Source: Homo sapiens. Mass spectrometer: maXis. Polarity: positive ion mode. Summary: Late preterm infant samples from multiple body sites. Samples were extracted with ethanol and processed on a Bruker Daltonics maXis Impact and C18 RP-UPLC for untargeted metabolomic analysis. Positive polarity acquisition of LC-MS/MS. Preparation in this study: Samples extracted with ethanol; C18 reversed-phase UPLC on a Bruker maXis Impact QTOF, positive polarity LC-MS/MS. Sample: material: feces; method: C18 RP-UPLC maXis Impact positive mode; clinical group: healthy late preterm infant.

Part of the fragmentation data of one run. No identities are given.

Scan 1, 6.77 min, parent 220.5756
77.037:17 95.033:3 95.049:14 96.052:4 105.034:96 106.039:6 117.001:8 132.975:3 150.985:16 160.992:19 168.995:4 179.003:37 197.015:55 198.016:6 201.005:4 202.017:3 215.025:100 216.028:5

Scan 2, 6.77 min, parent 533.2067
105.033:88 106.037:8 163.077:100 164.081:10 179.004:5 197.015:7 215.025:13 301.113:28 362.133:76 363.136:8 381.107:12 399.116:48 400.119:12 503.143:75 504.146:23 505.147:5 521.152:24 522.155:9

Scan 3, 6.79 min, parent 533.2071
105.033:82 106.037:8 149.061:6 163.077:100 164.080:9 179.005:5 197.015:8 215.025:13 301.114:29 362.133:72 363.135:9 381.106:13 399.117:44 400.118:9 503.142:73 504.145:22 521.154:22 522.159:9

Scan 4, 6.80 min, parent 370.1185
77.036:3 95.050:4 105.034:100 106.038:7 163.078:43 164.080:4 191.019:3 253.015:7 293.039:3 367.151:4 368.144:4

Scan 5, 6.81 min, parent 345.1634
105.034:100 106.037:8 163.077:98 164.080:12

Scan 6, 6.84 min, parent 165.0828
77.038:24 95.049:34 96.053:3 105.035:100 106.039:19

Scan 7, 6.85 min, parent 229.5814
95.049:14 105.034:65 106.035:7 160.991:12 179.003:30 197.015:63 215.026:100 216.027:8

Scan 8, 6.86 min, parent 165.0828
77.038:20 78.041:4 95.049:25 96.052:3 105.035:100 106.038:14 124.086:4 163.077:2

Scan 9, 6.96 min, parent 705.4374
89.060:6 102.068:2 121.066:2 133.087:9 144.080:3 166.092:3 177.115:6 247.210:7 291.236:5 365.142:52 366.144:9 407.212:3 451.238:3 495.265:2 702.422:6 702.930:5 703.426:3 705.431:100

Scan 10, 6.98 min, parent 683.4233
89.060:5 121.066:3 133.088:7 144.079:3 177.116:5 247.209:6 291.239:4 337.111:8 338.114:8 365.142:15 366.146:17 367.149:3 407.209:2 451.236:3 680.412:7 680.915:4 681.414:3 683.420:100

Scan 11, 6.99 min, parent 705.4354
89.060:4 121.066:2 133.088:10 144.080:3 166.093:3 177.115:5 247.211:6 291.237:5 365.142:40 366.145:6 407.067:2 407.212:2 451.236:2 495.263:2 702.425:6 702.930:4 703.432:2 705.434:100

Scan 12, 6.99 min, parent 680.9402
89.060:6 121.066:3 133.088:9 144.079:3 165.092:2 166.093:3 177.115:5 247.209:6 291.237:5 337.110:47 338.114:9 365.142:100 366.146:23 367.147:4 407.211:2

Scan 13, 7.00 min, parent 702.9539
89.060:25 121.066:14 133.088:38 144.080:14 163.079:8 165.092:8 166.094:8 177.115:14 184.078:7 188.107:7 247.211:27 291.238:22 365.142:100 366.148:7 407.063:16 407.210:14 451.237:7 495.267:9

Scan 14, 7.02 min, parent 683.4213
89.061:4 124.082:2 133.088:8 144.078:3 177.113:4 247.209:5 291.237:5 337.111:15 338.113:14 339.114:3 365.142:27 366.144:34 367.148:7 451.235:2 680.407:7 680.907:4 681.410:4 683.418:100

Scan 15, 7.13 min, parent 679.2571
291.234:2 337.107:49 338.112:8 365.140:100 366.143:23 367.147:2

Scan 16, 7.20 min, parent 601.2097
89.060:3 133.087:2 163.074:1 233.082:24 234.083:2 261.113:2 341.311:2 365.140:3 381.098:28 382.102:6 383.102:1 407.065:2 409.124:1 479.169:6 480.174:3 481.176:1 486.266:1 601.209:100

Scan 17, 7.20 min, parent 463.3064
126.020:3 159.119:2 186.085:2 201.160:2 208.066:2 337.165:3 397.173:4 415.187:12 416.189:3 417.198:2 433.198:30 434.204:5 451.207:12 452.209:4 453.206:3 463.308:100

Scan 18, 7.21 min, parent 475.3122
89.060:9 133.086:11 413.135:5 449.168:9 451.205:5 472.303:17 472.803:29 473.300:8 473.349:45 475.311:100

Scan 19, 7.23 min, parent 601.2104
89.060:2 133.086:3 163.077:1 177.116:1 233.080:16 234.084:2 261.114:3 337.105:1 365.141:4 381.097:17 382.102:5 383.096:1 407.061:2 409.134:1 415.260:1 479.170:12 480.173:3 601.209:100

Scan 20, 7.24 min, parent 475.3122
89.059:3 133.085:7 144.079:3 233.074:5 333.193:3 433.193:3 449.171:5 472.303:17 472.803:16 473.349:55 475.313:100

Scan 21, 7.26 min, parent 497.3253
89.059:5 133.085:5 177.114:5 184.077:4 285.068:2 333.192:3 397.184:2 415.191:5 433.197:7 451.212:3 494.317:13 494.815:10 495.316:3 497.326:100

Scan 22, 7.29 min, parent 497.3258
89.059:4 133.070:2 133.088:8 144.078:4 177.115:2 184.077:2 333.190:2 415.188:9 433.200:8 451.205:4 494.316:11 494.820:5 495.316:5 497.325:100

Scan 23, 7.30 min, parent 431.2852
80.054:12 89.060:11 133.087:8 197.014:7 215.028:10 233.072:12 406.264:9 406.760:7 428.277:52 428.780:40 429.280:23 429.323:100 431.285:68

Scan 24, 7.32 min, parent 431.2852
89.060:8 105.035:10 149.060:9 215.027:17 233.072:16 251.085:15 274.191:8 309.278:8 311.297:8 340.233:8 406.262:7 406.760:8 407.059:7 428.277:69 428.776:55 429.322:56 431.286:100

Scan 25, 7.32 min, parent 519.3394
89.059:5 102.068:2 133.087:6 144.080:3 177.115:4 188.104:1 251.084:1 285.070:1 289.165:2 399.116:1 414.292:1 449.164:1 494.314:1 516.330:10 516.830:10 517.374:10 519.338:100

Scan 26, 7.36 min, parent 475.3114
85.101:2 89.060:8 133.087:8 144.079:3 177.115:6 233.075:2 251.084:2 289.161:1 318.210:1 333.190:3 377.214:2 450.291:1 450.780:2 472.304:20 472.804:13 473.350:42 473.795:2 475.311:100

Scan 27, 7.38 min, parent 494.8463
89.060:84 133.086:100 144.079:25 149.060:36 166.092:22 177.113:26 188.107:21 233.072:18 251.083:17 333.188:23 340.221:16 472.305:25 492.800:19

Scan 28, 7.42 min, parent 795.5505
133.087:1 795.551:100

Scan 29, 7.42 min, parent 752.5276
751.524:100 752.528:37

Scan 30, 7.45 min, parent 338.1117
145.018:17 161.068:59 163.030:34 179.005:18 181.043:18 183.079:39 189.044:17 205.091:32 207.054:39 227.107:39 233.075:51 249.118:17 251.086:100 275.197:20 277.099:67 298.282:25 318.209:35 338.111:76

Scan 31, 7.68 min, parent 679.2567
337.108:47 338.111:10 365.140:100 366.143:23 367.145:3 677.485:20

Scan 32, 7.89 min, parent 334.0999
95.051:3 105.033:33 149.061:100 150.064:9 197.015:3 215.020:4

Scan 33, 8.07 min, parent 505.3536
163.077:6 215.024:4 337.105:4 337.165:4 502.382:21 503.378:5 505.353:100

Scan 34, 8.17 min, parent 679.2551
337.108:46 338.112:10 365.139:100 366.143:22 367.145:4

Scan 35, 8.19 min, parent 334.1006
105.033:25 149.061:100 150.066:8 179.005:3 197.012:4 215.028:5

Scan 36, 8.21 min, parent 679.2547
337.107:49 338.110:9 339.114:2 365.139:100 366.143:24 367.145:3

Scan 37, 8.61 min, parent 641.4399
325.201:11 337.110:7 338.113:8 641.438:100

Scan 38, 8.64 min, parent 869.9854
126.055:20 138.056:19 144.067:12 168.065:12 186.078:35 204.089:100 205.090:9 252.270:5 264.272:28 282.281:15 350.148:6 366.141:10 367.146:5 506.499:5 518.499:21 519.497:7 536.501:24 537.505:10

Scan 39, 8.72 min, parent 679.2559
337.107:50 338.111:11 365.139:100 366.142:24 367.144:3

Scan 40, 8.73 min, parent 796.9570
126.056:22 138.056:25 144.066:13 168.066:14 184.076:15 186.077:36 204.088:100 205.092:13 252.271:6 264.268:33 265.276:7 282.280:9 366.142:17 438.288:7 518.494:17 519.502:7 536.505:17 537.511:12

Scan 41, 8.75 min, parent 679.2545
337.107:46 338.112:10 365.139:100 366.142:22 367.143:3

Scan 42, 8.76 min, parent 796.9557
126.056:37 138.056:21 144.062:9 168.067:8 184.075:24 186.078:31 204.089:100 205.093:16 252.271:9 264.268:41 337.106:11 366.144:21 496.841:6 518.498:11 519.497:8 536.511:17 537.516:6 795.437:6

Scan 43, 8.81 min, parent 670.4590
325.204:6 337.109:9 365.136:5 667.451:5 667.503:6 668.518:5 670.463:100

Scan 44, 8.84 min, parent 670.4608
81.032:8 283.269:5 284.273:4 337.109:9 365.144:8 505.323:5 667.499:5 670.458:100

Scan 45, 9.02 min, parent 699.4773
175.134:4 184.074:41 282.287:4 311.294:4 337.102:9 699.480:100

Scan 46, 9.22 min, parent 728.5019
115.073:2 117.091:3 157.102:4 184.075:9 337.102:4 447.293:4 505.344:3 563.380:4 679.453:2 725.497:14 725.833:15 726.168:13 726.511:6 728.501:100

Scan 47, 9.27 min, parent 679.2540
337.107:48 338.110:10 365.139:100 366.142:20 367.144:3

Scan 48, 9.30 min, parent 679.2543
337.108:47 338.110:10 365.138:100 366.142:25 367.147:2

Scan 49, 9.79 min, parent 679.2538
337.107:52 338.110:9 365.138:100 366.142:18 367.145:3

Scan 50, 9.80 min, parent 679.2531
337.107:49 338.111:9 365.138:100 366.142:21

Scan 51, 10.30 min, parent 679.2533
337.064:3 337.107:41 338.107:8 365.138:100 366.142:27 367.147:4

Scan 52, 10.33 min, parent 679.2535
337.106:48 338.109:9 339.112:2 365.137:100 366.141:24 367.144:3

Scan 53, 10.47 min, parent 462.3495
462.352:100

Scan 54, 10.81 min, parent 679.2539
337.106:45 338.108:10 365.137:100 366.140:19 367.144:3 677.570:2

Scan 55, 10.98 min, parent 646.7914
174.075:9 175.072:8 203.095:10 233.179:8 249.060:8 337.108:100 389.255:16 409.262:9 447.293:11 496.843:8 505.341:13 563.380:8 621.422:22

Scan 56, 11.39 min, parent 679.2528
337.046:4 337.105:43 338.107:8 365.072:3 365.137:100 366.142:33 367.142:4 505.339:2 676.795:3

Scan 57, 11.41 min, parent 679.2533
337.106:50 338.110:10 365.095:5 365.138:100 366.142:22 367.143:3

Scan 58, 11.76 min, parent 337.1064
115.964:4 116.973:4 335.180:8 335.222:7 337.106:100

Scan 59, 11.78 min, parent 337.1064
133.976:6 151.073:5 335.181:11 337.106:100

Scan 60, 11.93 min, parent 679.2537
337.105:47 338.111:11 365.137:100 366.140:20 367.143:3

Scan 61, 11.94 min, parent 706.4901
117.091:2 175.134:2 313.200:2 351.228:3 365.138:100 366.139:18 389.254:4 409.272:3 409.766:3 438.285:4 447.295:3 467.313:6 467.816:2 525.354:4 554.375:4 563.376:2 679.477:3 706.485:49

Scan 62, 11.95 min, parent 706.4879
117.091:3 186.125:3 365.137:100 366.142:19 367.142:4 408.262:2 409.271:2 409.766:2 438.290:5 438.801:4 447.296:3 467.313:4 525.340:2 554.370:2 563.379:4 621.418:3 679.450:3 706.486:56

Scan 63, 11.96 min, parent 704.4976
186.125:4 365.137:100 366.140:18 380.244:3 438.296:5 447.289:9 448.302:3 467.310:8 505.337:4 525.353:4 679.459:4

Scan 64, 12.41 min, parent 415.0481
105.032:33 106.036:3 149.020:3 149.060:100 150.063:12 150.983:14 168.996:2 177.000:3 194.973:4 195.008:7 212.985:13 220.990:6 230.997:4 239.001:17 265.017:6 281.033:2 283.027:31 284.032:6

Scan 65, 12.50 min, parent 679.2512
337.107:45 338.108:9 365.138:100 366.140:19 367.144:4 391.089:2

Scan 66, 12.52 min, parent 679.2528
337.107:50 338.110:12 365.138:100 366.141:25 367.144:2
